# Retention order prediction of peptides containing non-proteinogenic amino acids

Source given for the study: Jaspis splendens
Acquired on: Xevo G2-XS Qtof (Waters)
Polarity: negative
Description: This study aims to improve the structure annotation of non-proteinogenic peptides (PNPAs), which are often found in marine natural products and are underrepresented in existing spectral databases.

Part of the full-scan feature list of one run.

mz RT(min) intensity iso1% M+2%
102.950 0.25 5.2e2 - -
145.929 0.26 4.5e2 - -
197.804 0.26 3.4e2 - -
102.951 0.26 4.0e2 - -
102.947 0.27 4.9e2 - -
146.941 0.27 3.5e2 - -
199.804 0.28 2.9e2 - -
195.812 0.28 4.0e2 - -
235.925 0.28 2.7e2 - -
102.954 0.29 2.4e2 - -
145.932 0.29 4.3e2 - -
146.938 0.31 4.8e2 - -
125.871 0.32 4.8e2 - -
102.948 0.33 4.0e2 - -
235.929 0.33 4.6e2 - -
116.930 0.33 3.0e2 - -
91.004 0.33 3.7e2 - -
101.942 0.34 3.1e2 - -
235.924 0.34 2.5e2 - -
116.927 0.34 3.2e2 - -
146.943 0.35 2.4e2 - -
96.959 0.35 2.5e2 - -
145.931 0.36 4.0e2 - -
199.804 0.36 3.0e2 - -
145.935 0.37 4.4e2 - -
91.001 0.37 3.1e2 - -
195.812 0.38 4.8e2 - -
146.937 0.38 4.5e2 - -
235.928 0.38 2.4e2 - -
101.941 0.39 4.3e2 - -
146.937 0.39 5.1e2 - -
145.930 0.39 3.3e2 - -
145.927 0.40 4.0e2 - -
195.809 0.41 3.6e2 - -
91.006 0.41 3.2e2 - -
352.855 0.41 3.0e2 - -
235.924 0.42 3.2e2 - -
146.935 0.43 3.3e2 - -
101.940 0.43 2.9e2 - -
235.928 0.43 3.4e2 - -
195.810 0.44 3.5e2 - -
102.947 0.44 3.9e2 - -
116.927 0.44 2.7e2 - -
197.809 0.45 5.7e2 - -
199.803 0.45 2.4e2 - -
146.940 0.46 4.0e2 - -
91.003 0.46 4.0e2 - -
101.939 0.46 2.8e2 - -
145.930 0.46 4.4e2 - -
199.811 0.46 2.6e2 - -
197.806 0.47 3.8e2 - -
207.841 0.47 2.6e2 - -
235.931 0.48 4.5e2 - -
116.927 0.48 4.6e2 - -
145.929 0.48 4.6e2 - -
197.811 0.49 4.4e2 - -
235.933 0.49 2.7e2 - -
91.003 0.50 3.7e2 - -
102.945 0.50 2.7e2 - -
195.816 0.50 3.0e2 - -
199.805 0.51 3.2e2 - -
199.811 0.51 3.8e2 - -
91.006 0.51 2.6e2 - -
235.924 0.52 3.6e2 - -
145.928 0.52 2.4e2 - -
207.838 0.52 4.3e2 - -
199.801 0.53 2.6e2 - -
127.871 0.54 2.6e2 - -
145.932 0.56 4.2e2 - -
102.949 0.56 3.1e2 - -
197.805 0.57 4.4e2 - -
195.810 0.57 4.0e2 - -
145.928 0.57 2.8e2 - -
199.806 0.57 3.4e2 - -
91.008 0.58 3.3e2 - -
116.927 0.58 3.6e2 - -
101.942 0.58 2.8e2 - -
146.939 0.59 5.3e2 - -
145.932 0.60 2.9e2 - -
116.931 0.61 2.7e2 - -
199.808 0.61 2.7e2 - -
102.949 0.61 4.1e2 - -
197.806 0.61 6.2e2 - -
91.006 0.61 3.6e2 - -
199.802 0.61 2.7e2 - -
195.812 0.62 3.7e2 - -
116.928 0.62 2.8e2 - -
102.950 0.63 5.1e2 - -
231.934 0.64 3.5e2 - -
145.933 0.64 3.5e2 - -
239.906 0.64 2.5e2 - -
195.811 0.65 4.8e2 - -
116.927 0.65 3.6e2 - -
146.941 0.65 3.0e2 - -
235.925 0.66 4.4e2 - -
199.807 0.66 3.3e2 - -
150.945 0.66 2.6e2 - -
235.930 0.67 2.9e2 - -
275.909 0.67 4.4e2 - -
276.961 0.68 3.6e2 - -
389.885 0.68 3.2e2 - -
472.925 0.68 3.1e2 - -
116.983 0.68 6.3e2 - -
115.991 0.68 6.2e2 - -
86.991 0.68 3.3e2 - -
148.950 0.68 4.7e2 - -
71.001 0.68 3.7e2 - -
427.924 0.68 2.9e2 - -
617.927 0.68 2.8e2 - -
376.913 0.68 4.3e2 - -
491.889 0.68 3.2e2 - -
228.965 0.68 2.8e2 - -
503.862 0.69 3.6e2 - -
116.992 0.69 3.4e2 - -
389.894 0.69 4.2e2 - -
266.926 0.69 3.7e2 - -
86.995 0.69 3.2e2 - -
276.968 0.69 2.6e2 - -
1075.826 0.69 4.3e2 - -
228.973 0.69 4.0e2 - -
816.868 0.69 3.5e2 - -
427.921 0.69 3.1e2 - -
606.871 0.69 2.8e2 - -
700.888 0.69 2.5e2 - -
702.884 0.69 2.4e2 - -
960.869 0.69 4.8e2 - -
198.959 0.69 3.4e2 - -
516.903 0.69 3.1e2 - -
1073.816 0.70 5.5e2 - -
1189.792 0.70 3.6e2 - -
1070.835 0.70 3.2e2 - -
957.861 0.70 5.3e2 - -
427.913 0.70 3.6e2 - -
490.881 0.70 3.4e2 - -
378.913 0.70 6.1e2 - -
492.882 0.70 5.3e2 - -
619.895 0.70 4.2e2 - -
734.896 0.70 3.5e2 - -
493.890 0.70 2.9e2 - -
815.867 0.70 2.7e2 - -
543.898 0.70 2.5e2 - -
1416.765 0.70 5.0e2 120 -
116.993 0.70 4.0e2 - -
429.927 0.70 2.7e2 - -
956.842 0.70 6.2e2 - -
427.925 0.70 5.4e2 - -
731.903 0.70 5.0e2 - -
506.911 0.70 3.3e2 - -
845.900 0.70 2.7e2 - -
1414.774 0.70 2.7e2 - -
265.925 0.70 2.6e2 - -
1646.752 0.70 2.6e2 - -
130.984 0.71 6.3e2 - -
1071.831 0.71 6.2e2 - -
1074.824 0.71 6.2e2 - -
1188.800 0.71 5.8e2 59 -
589.919 0.71 3.1e2 - -
1189.829 0.71 2.8e2 - -
619.918 0.71 4.0e2 - -
1016.834 0.71 3.1e2 98 -
270.945 0.71 2.9e2 - -
70.998 0.71 6.2e2 - -
378.909 0.71 5.0e2 - -
1301.789 0.71 4.8e2 71 -
1070.811 0.71 4.3e2 - -
245.966 0.71 4.1e2 - -
817.869 0.71 3.8e2 - -
700.896 0.71 3.5e2 - -
959.365 0.71 3.2e2 - -
358.941 0.71 2.8e2 - -
1530.784 0.71 2.7e2 - -
473.922 0.71 5.3e2 - -
1185.803 0.71 4.9e2 100 -
1300.796 0.71 3.9e2 83 86
1528.744 0.71 3.4e2 - -
389.879 0.71 3.3e2 - -
91.008 0.71 3.0e2 - -
902.357 0.71 2.7e2 68 -
1530.743 0.71 2.6e2 - -
1303.791 0.71 5.3e2 - -
1188.808 0.71 5.3e2 - -
701.892 0.71 4.5e2 - -
1302.816 0.71 4.4e2 - -
1074.320 0.71 4.2e2 - -
1076.847 0.71 3.6e2 - -
148.948 0.72 5.9e2 - -
492.887 0.72 4.6e2 46 41
1017.830 0.72 3.2e2 - -
959.348 0.72 2.8e2 - -
844.850 0.72 4.8e2 - -
474.942 0.72 3.3e2 - -
304.911 0.72 3.3e2 - -
86.992 0.72 2.8e2 - -
1187.788 0.72 2.8e2 - -
1016.327 0.72 2.4e2 - -
490.900 0.72 5.2e2 - -
428.912 0.72 4.8e2 - -
542.897 0.72 4.7e2 - -
702.891 0.72 4.3e2 - -
1075.839 0.72 4.1e2 - -
